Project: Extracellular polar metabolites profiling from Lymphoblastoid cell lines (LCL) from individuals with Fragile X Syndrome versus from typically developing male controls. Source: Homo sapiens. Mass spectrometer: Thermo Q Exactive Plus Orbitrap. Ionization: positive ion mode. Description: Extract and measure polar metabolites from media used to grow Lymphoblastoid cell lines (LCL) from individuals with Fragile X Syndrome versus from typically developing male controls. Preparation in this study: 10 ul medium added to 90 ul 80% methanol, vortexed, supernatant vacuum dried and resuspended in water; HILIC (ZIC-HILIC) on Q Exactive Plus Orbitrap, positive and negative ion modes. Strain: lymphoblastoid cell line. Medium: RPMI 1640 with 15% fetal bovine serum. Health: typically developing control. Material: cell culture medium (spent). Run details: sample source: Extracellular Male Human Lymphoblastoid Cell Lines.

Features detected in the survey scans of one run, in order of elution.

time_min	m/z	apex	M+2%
0.47	228.123	2.5e4	-
0.47	686.201	2.3e4	-
0.49	124.040	3.3e4	-
0.49	185.092	2.4e4	-
0.49	551.549	2.3e4	-
0.52	84.064	2.3e4	-
0.52	220.169	1.9e4	-
0.54	206.139	3.1e4	-
0.54	220.119	2.8e4	-
0.56	187.098	2.8e4	-
0.56	207.124	2.8e4	-
0.56	160.983	2.4e4	-
0.59	296.045	2.6e4	-
0.59	226.180	2.0e4	-
0.61	130.166	3.7e4	-
0.64	215.154	3.5e4	-
0.64	152.093	3.1e4	-
0.64	153.113	3.0e4	-
0.64	214.180	2.6e4	-
0.64	149.096	2.4e4	-
0.64	203.183	1.9e4	-
0.66	168.175	2.9e4	-
0.66	680.478	2.8e4	-
0.69	132.166	4.8e4	-
0.69	115.954	3.2e4	-
0.69	232.169	2.6e4	-
0.69	134.096	2.6e4	-
0.69	138.128	2.4e4	-
0.69	610.182	2.1e4	-
0.71	130.155	1.0e5	-
0.71	429.278	3.6e4	-
0.71	184.169	3.1e4	-
0.71	150.991	2.8e4	-
0.71	344.075	2.7e4	-
0.71	198.112	2.3e4	-
0.73	116.053	2.8e4	-
0.73	142.061	2.3e4	-
0.73	172.146	2.2e4	-
0.76	160.109	3.8e4	-
0.76	130.151	2.9e4	-
